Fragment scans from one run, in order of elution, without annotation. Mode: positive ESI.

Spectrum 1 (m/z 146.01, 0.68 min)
strong (>30%): 87.0446
medium (5-30%): 116.0054 79.0218 107.0001 124.9898

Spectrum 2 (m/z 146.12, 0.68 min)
strong (>30%): 87.0445
medium (5-30%): 116.0054 146.1174 107.0003 79.0218 124.9894

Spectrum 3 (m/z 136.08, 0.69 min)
strong (>30%): 91.0547 119.0493
weak (<5%): 118.0654

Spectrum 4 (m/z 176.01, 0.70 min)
strong (>30%): 116.0055 107.0002
medium (5-30%): 146.0068 125.0106
weak (<5%): 137.0015

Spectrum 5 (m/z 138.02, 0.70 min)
strong (>30%): 117.0032 116.0055 108.0168 107.9980 86.0041
medium (5-30%): 76.9988 107.0002 108.9950 92.0580 87.0019

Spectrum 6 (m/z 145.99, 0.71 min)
strong (>30%): 87.0445 116.0054
medium (5-30%): 107.0002 79.0217 124.9897
weak (<5%): 78.0139 115.9841

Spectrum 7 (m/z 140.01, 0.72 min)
strong (>30%): 79.0218 118.9997 118.0019 140.0100
medium (5-30%): 110.0090 132.9999 131.9947 123.0917 109.9945 78.9953

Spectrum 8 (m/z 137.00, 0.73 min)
strong (>30%): 116.0054 107.0003
medium (5-30%): 86.0041 76.9988 125.0106 95.0092 91.0547
weak (<5%): 97.9949 79.0217 108.9950

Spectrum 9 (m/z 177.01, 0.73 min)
strong (>30%): 116.0055 117.0032 107.0002 107.9979
medium (5-30%): 147.0047 137.9994 125.0106 116.9664 86.0040 98.9925

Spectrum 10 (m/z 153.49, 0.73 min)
strong (>30%): 137.0597 79.0218 150.9510
medium (5-30%): 123.0082 109.0111 91.0547 119.0494 101.0137

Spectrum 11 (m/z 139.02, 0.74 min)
strong (>30%): 118.0018 108.9966
medium (5-30%): 88.0005 117.0032 109.0156 109.0107 78.9952 107.9978 87.0019 108.0168

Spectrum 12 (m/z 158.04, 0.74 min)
strong (>30%): 79.0218 80.0252
medium (5-30%): 80.0210 116.0054 107.0002

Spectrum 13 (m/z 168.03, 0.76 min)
strong (>30%): 168.0337
medium (5-30%): 138.0180 108.0167 151.0072 150.0911
weak (<5%): 129.0129 78.0139 131.0069 134.0459 99.0112

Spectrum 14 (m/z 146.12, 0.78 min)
strong (>30%): 116.0055 87.0445 107.0002
medium (5-30%): 146.1173 79.0218 124.9894 115.9840 125.0105 78.0141 86.0042

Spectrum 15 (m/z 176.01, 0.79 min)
strong (>30%): 116.0054 107.0002
medium (5-30%): 146.0069 125.0106
weak (<5%): 137.0017 97.9949

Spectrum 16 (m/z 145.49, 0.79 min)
strong (>30%): 79.0218 123.9916 114.9864 134.9197 116.0054
medium (5-30%): 87.0445 107.0003 116.9094 124.9895 115.9840

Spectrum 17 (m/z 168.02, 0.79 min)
strong (>30%): 138.0181 108.0168
medium (5-30%): 150.0912 151.0071 129.0128 78.0139 131.0069 99.0114 150.9511 134.9561

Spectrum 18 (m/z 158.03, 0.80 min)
strong (>30%): 79.0218 80.0252
medium (5-30%): 80.0210 116.0055 107.0002

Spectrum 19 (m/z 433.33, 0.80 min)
strong (>30%): 292.9822 294.9781 310.9925 312.9889
medium (5-30%): 250.9893 232.9785 274.9707 293.9854 276.9687
weak (<5%): 252.9862

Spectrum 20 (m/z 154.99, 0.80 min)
strong (>30%): 138.0630 79.0218
medium (5-30%): 81.0175 78.0139 150.9512 152.9471 124.9917 115.9864 81.0705
weak (<5%): 92.0582

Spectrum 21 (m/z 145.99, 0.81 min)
strong (>30%): 116.0055 87.0445
medium (5-30%): 107.0002 79.0218 124.9895 125.0106 115.9845 134.9195 123.9915 114.9863

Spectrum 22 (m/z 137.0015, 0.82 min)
strong (>30%): 116.0054 107.0002
medium (5-30%): 86.0040 76.9988 125.0106 95.0092
weak (<5%): 97.9949

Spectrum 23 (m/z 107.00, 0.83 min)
strong (>30%): 86.0041 76.9988
medium (5-30%): 79.0547 95.0093 79.0218

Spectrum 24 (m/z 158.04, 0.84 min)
strong (>30%): 79.0218 80.0252
medium (5-30%): 80.0210 116.0054 107.0002

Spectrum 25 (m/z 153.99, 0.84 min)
strong (>30%): 137.0596 79.0218 150.9510
medium (5-30%): 91.0547 124.0056 123.0084 119.0493 78.0140

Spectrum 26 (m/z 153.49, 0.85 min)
strong (>30%): 79.0218 150.9510 123.0084
medium (5-30%): 109.0111 137.0597 101.0138
weak (<5%): 118.0162 141.0159 78.0140

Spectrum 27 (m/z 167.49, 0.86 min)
strong (>30%): 121.0844
medium (5-30%): 138.0181 120.0809 108.0168 78.0139 144.9878 150.9510 134.9562
weak (<5%): 79.0218 132.0526

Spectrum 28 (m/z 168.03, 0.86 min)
strong (>30%): 138.0181 168.0337 108.0167 129.0128
medium (5-30%): 120.0809 122.0877 150.0912 99.0114 78.0139 150.9509

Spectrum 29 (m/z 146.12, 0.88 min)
strong (>30%): 116.0054 87.0445 107.0002
medium (5-30%): 79.0218 124.9894 146.1174 125.0105 115.9839 78.0139 134.9196

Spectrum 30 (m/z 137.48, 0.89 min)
strong (>30%): 116.0054 107.0003 86.0041
medium (5-30%): 76.9988 117.0030 108.9951 95.0092 125.0106 108.0168 107.9980

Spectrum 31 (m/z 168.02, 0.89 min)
strong (>30%): 138.0181 108.0167 120.0809 122.0877
medium (5-30%): 129.0128 150.0912 78.0139 99.0115 121.0843 150.9509

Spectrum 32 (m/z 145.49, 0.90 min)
strong (>30%): 114.9863 79.0218 123.9915 134.9197 116.0054 107.0002
medium (5-30%): 87.0445 115.9840 116.9093 105.9809

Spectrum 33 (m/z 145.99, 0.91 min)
strong (>30%): 116.0054 87.0445 107.0002
medium (5-30%): 79.0217 124.9895 125.0105 123.9914 134.9197 115.9841 114.9865

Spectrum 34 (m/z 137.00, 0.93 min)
strong (>30%): 116.0054 107.0002
medium (5-30%): 86.0040 76.9988 125.0105
weak (<5%): 95.0092 97.9947

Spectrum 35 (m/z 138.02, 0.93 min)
strong (>30%): 117.0032 116.0054 108.0167 86.0040 107.9980
medium (5-30%): 107.0002 108.9949 76.9988 87.0019 95.0092

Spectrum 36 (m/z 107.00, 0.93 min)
strong (>30%): 86.0041 79.0548 76.9989
medium (5-30%): 95.0092 79.0218
weak (<5%): 95.0495

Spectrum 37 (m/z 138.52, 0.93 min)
strong (>30%): 117.0032 116.0055 118.0017 108.0168 107.9979
medium (5-30%): 86.0041 109.0112 87.0019 107.0001 108.9964

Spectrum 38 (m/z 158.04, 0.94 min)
strong (>30%): 79.0218 80.0251
medium (5-30%): 116.0054 80.0210 107.0002

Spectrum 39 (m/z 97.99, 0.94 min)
strong (>30%): 86.0041 76.9988
medium (5-30%): 95.0093 79.0218

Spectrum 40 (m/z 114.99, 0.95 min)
strong (>30%): 97.0652 79.0217 90.9481
medium (5-30%): 84.0893 110.0274

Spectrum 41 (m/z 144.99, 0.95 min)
strong (>30%): 123.9915 79.0218 114.9864 134.9198
medium (5-30%): 116.9092
weak (<5%): 90.9483 105.9807

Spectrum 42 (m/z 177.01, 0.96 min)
strong (>30%): 116.0055 117.0032 107.0002 107.9980
medium (5-30%): 147.0046 137.9992 125.0106 97.9947 116.9663
weak (<5%): 146.0067

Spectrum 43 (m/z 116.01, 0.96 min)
strong (>30%): 86.0041 76.9987 75.0266 93.0371
medium (5-30%): 79.0215 106.9998 95.0095

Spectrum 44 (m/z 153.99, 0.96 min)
strong (>30%): 79.0218 137.0596 150.9510
medium (5-30%): 124.0060 123.0084 130.9820 91.0547 81.0176
weak (<5%): 78.0140 123.9920

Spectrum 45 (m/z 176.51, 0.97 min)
strong (>30%): 116.0054 107.0002
medium (5-30%): 146.0068 125.0106 117.0029

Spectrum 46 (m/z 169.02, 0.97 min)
strong (>30%): 139.0163 109.0151 108.0167
medium (5-30%): 131.0071 130.0111 138.0181 100.0099 132.0050 122.0022 129.0130

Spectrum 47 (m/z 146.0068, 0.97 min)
strong (>30%): 116.0054 87.0445
medium (5-30%): 107.0002 79.0217 124.9897 125.0105 115.9842 86.0041 134.9196 123.9917

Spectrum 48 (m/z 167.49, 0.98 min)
strong (>30%): 121.0843 138.0181 108.0167 78.0139
medium (5-30%): 150.9510 144.9877 134.9561 79.0217 120.0809 129.0129

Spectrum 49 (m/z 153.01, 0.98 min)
strong (>30%): 79.0218 123.0084 150.9510 109.0111
medium (5-30%): 101.0137 118.0163 141.0158 121.0286 132.0135
weak (<5%): 139.0006

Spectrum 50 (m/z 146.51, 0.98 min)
strong (>30%): 116.0054 87.0445 107.0002
medium (5-30%): 79.0217 115.9841 124.9895 117.0031 86.0040 78.0139 114.9864

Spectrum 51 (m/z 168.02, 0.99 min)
strong (>30%): 138.0181 108.0167
medium (5-30%): 129.0128 150.0912 78.0139 99.0114 131.0070 150.9509 134.9560 120.0809

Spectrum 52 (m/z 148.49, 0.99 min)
strong (>30%): 116.9663 80.9456
medium (5-30%): 118.9902 146.9589 98.9559 115.9702 84.0447 79.0217 114.9709 118.0018

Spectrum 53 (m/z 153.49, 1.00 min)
strong (>30%): 79.0218 150.9510 123.0083
medium (5-30%): 109.0111 137.0597 101.0137
weak (<5%): 118.0164 134.9198

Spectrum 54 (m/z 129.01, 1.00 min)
strong (>30%): 108.0167
medium (5-30%): 99.0115
weak (<5%): 100.0012 101.0055

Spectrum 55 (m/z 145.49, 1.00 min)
strong (>30%): 114.9863 79.0217 123.9915 116.0054 134.9197 107.0002
medium (5-30%): 87.0445 116.9093 115.9840 105.9809

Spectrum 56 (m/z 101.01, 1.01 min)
strong (>30%): 83.0496
medium (5-30%): 82.0116

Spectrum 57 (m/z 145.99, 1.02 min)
strong (>30%): 116.0055 87.0446 107.0003
medium (5-30%): 79.0218 124.9896 125.0108 86.0040 134.9195 97.9951 115.9841

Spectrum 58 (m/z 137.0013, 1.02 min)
strong (>30%): 116.0054 107.0002
medium (5-30%): 86.0040 76.9988 125.0106
weak (<5%): 97.9947 95.0092

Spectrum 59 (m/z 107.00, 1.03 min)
strong (>30%): 86.0040 76.9988
medium (5-30%): 95.0093 79.0548 79.0217

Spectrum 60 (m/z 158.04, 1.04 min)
strong (>30%): 79.0218 80.0251 116.0054
medium (5-30%): 80.0210 107.0002 117.0030
weak (<5%): 125.0105

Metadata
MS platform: Q Exactive
Material: mixture of 137 standard compounds
Run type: standard
Method: Q Exactive
Dose: 10 uM
Title: 137 Standarts QE No Background
Keywords: Calibration Curve, 137 Standards
